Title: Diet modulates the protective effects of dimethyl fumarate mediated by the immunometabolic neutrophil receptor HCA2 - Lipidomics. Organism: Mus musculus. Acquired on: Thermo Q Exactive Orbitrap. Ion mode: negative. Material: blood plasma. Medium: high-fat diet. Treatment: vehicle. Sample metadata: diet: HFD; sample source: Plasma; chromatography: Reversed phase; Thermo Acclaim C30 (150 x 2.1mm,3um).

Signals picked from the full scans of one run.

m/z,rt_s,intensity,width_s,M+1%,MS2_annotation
1573.873,71,1.4e6,4,76,
1485.821,71,1.4e6,4,-,
1529.847,71,1.3e6,4,79,
1617.898,71,1.3e6,6,84,
269.087,76,1.9e6,12,-,
576.565,76,1.1e6,7,-,
826.371,76,1.1e6,7,-,
518.606,76,9.9e5,10,-,
808.400,76,9.8e5,7,-,
560.591,76,8.9e5,7,-,
562.588,76,8.0e5,7,-,
574.568,76,7.5e5,10,-,
828.368,79,1.2e6,7,-,
578.562,79,1.0e6,10,-,
460.648,79,8.9e5,10,-,
824.374,79,8.3e5,10,-,
516.609,79,7.6e5,10,-,
514.284,87,2.9e6,11,32,
343.995,87,1.3e6,65,-,
329.234,95,9.4e5,15,19,
329.047,97,3.0e6,10,12,
267.160,97,7.5e5,10,13,C15H23O4-
265.148,118,2.2e6,10,13,
311.169,135,2.3e6,11,19,
562.315,137,3.1e6,12,34,LPC 18:3; C26H48NO7P [M+HCOO]-
512.299,137,2.7e6,12,26,LPC 14:0; C22H46NO7P [M+HCOO]-
502.294,137,1.1e6,12,34,C25H45NO7P-
619.289,140,3.4e6,14,34,LPI 20:4; C29H49O12P [M-H]-
391.285,140,1.0e6,11,26,
612.330,147,1.8e7,12,30,LPC 22:6; C30H50NO7P [M+HCOO]-
552.309,147,1.2e7,12,31,C29H47NO7P-
538.314,147,1.0e7,12,27,
478.293,147,2.5e6,12,-,C23H45NO7P-
1155.662,149,1.7e6,11,-,
1081.646,149,1.2e6,8,-,
556.325,149,1.1e6,12,-,
1057.649,149,1.1e6,13,-,
1131.662,152,1.4e7,12,57,
656.318,152,1.7e6,18,-,C30H52NNaO11P-
524.277,152,1.7e6,10,-,LPE 22:6; C27H44NO7P [M-H]-
1175.647,152,1.4e6,22,105,
1200.652,152,8.8e5,11,-,
588.330,155,1.4e8,15,34,LPC 20:4; C28H50NO7P [M+HCOO]-
528.309,155,7.0e7,15,31,C27H47NO7P-
303.232,155,6.0e6,12,19,
1650.994,155,3.9e6,10,100,
632.356,155,2.3e6,18,-,
2170.317,155,1.5e6,10,125,
602.346,155,1.1e6,15,-,
1107.662,157,3.0e7,13,65,
1626.991,157,8.1e6,12,96,
2147.324,157,2.8e6,10,-,
325.184,157,1.9e6,20,-,
1695.984,157,1.2e6,12,-,
564.330,159,2.8e8,14,31,C26H50NO7P [M+HCOO]-
504.309,159,1.4e8,14,26,C25H47NO7P-
1083.662,159,5.0e7,10,64,
279.232,159,1.1e7,14,25,
1602.991,159,1.0e7,10,80,
500.278,159,7.7e6,14,32,
558.283,159,3.8e6,12,28,
608.356,159,3.3e6,14,44,
2122.318,159,2.8e6,10,115,
1019.610,159,2.0e6,12,70,
554.300,159,1.0e6,17,-,
578.345,162,2.9e6,12,42,
526.314,162,2.1e6,12,-,
564.293,162,1.3e6,7,-,
1670.980,162,1.2e6,10,88,
1514.937,162,8.9e5,7,-,
2191.307,162,8.7e5,10,-,
476.277,165,1.3e7,12,29,
534.283,165,7.7e6,11,21,
995.610,165,3.4e6,15,35,
1151.647,165,2.5e6,15,60,
632.317,165,2.5e6,21,36,C28H52NNaO11P-
1219.634,165,1.1e6,8,-,
1059.662,171,1.5e6,11,55,
552.330,171,7.6e5,13,-,
614.345,175,1.7e7,14,36,LPC 22:5; C30H52NO7P [M+HCOO]-
554.324,175,1.2e7,13,33,C29H49NO7P-
590.346,175,8.6e6,11,30,LPC 20:3; C28H52NO7P [M+HCOO]-
530.324,175,5.3e6,14,31,
1109.677,175,2.9e6,13,65,
339.199,177,1.6e6,18,25,
526.293,180,1.6e6,14,-,LPE 22:5; C27H46NO7P [M-H]-
608.317,184,2.4e6,24,34,
530.301,184,1.0e6,19,-,
1171.636,184,9.6e5,24,67,
540.330,186,3.2e8,14,28,
480.309,186,1.1e8,14,26,C23H47NO7P-
1035.662,186,6.1e7,11,56,
1530.992,186,1.6e7,11,83,
2026.319,186,6.3e6,11,108,
255.233,186,4.1e6,14,17,
1103.649,186,3.8e6,14,53,
584.356,186,3.7e6,14,32,C27H55NO10P-
1598.981,186,2.8e6,11,99,
554.345,186,2.5e6,14,-,
2094.304,186,1.6e6,11,104,
